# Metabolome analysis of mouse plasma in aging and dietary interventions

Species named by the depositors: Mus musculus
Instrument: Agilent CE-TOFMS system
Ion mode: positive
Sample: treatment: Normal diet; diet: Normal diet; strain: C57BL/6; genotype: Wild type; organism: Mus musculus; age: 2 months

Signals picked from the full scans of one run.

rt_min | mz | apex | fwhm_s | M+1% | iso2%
16.34 | 134.061 | 2.7e3 | 4 | - | -
16.34 | 83.149 | 2.6e3 | 16 | - | -
16.35 | 68.072 | 2.7e3 | 14 | - | -
16.37 | 302.197 | 6.1e3 | 6 | - | -
16.37 | 311.254 | 4.4e3 | 13 | - | -
16.38 | 67.238 | 2.9e3 | 7 | - | -
16.39 | 67.138 | 4.2e3 | 5 | - | -
16.39 | 122.059 | 3.4e3 | 1095 | - | -
16.42 | 254.161 | 3.7e3 | 5 | - | -
16.48 | 93.053 | 3.0e3 | 3 | - | -
16.54 | 55.037 | 1.1e4 | 23 | - | -
16.56 | 66.028 | 9.1e3 | 7 | - | -
16.56 | 66.230 | 8.2e3 | 4 | - | -
16.56 | 107.069 | 3.8e3 | 8 | - | -
16.56 | 68.019 | 3.7e3 | 4 | - | -
16.57 | 83.149 | 2.6e3 | 31 | - | -
16.58 | 153.035 | 6.4e3 | 11 | - | -
16.58 | 182.038 | 2.8e3 | 9 | - | -
16.59 | 66.437 | 5.9e3 | 3 | - | -
16.60 | 66.182 | 1.3e4 | 7 | - | -
16.60 | 67.020 | 3.1e3 | 6 | - | -
16.62 | 87.080 | 2.7e3 | 41 | - | -
16.64 | 125.039 | 3.1e3 | 695 | - | -
16.65 | 68.998 | 5.6e3 | 98 | - | -
16.66 | 425.219 | 6.8e3 | 43 | - | -
16.66 | 413.323 | 3.9e3 | 141 | - | -
16.66 | 66.860 | 3.4e3 | 5 | - | -
16.67 | 65.991 | 9.0e3 | 5 | - | -
16.67 | 68.016 | 4.2e3 | 6 | - | -
16.67 | 297.245 | 2.8e3 | 21 | - | -
16.68 | 97.171 | 4.1e3 | 40 | - | -
16.69 | 66.375 | 6.5e3 | 9 | - | -
16.69 | 67.266 | 2.8e3 | 4 | - | -
16.70 | 162.990 | 4.6e3 | 25 | - | -
16.70 | 67.214 | 2.9e3 | 6 | - | -
16.70 | 68.076 | 2.8e3 | 6 | - | -
16.71 | 66.160 | 1.3e4 | 9 | - | -
16.71 | 68.020 | 3.8e3 | 7 | - | -
16.71 | 162.995 | 3.7e3 | 5 | - | -
16.72 | 66.559 | 5.0e3 | 5 | - | -
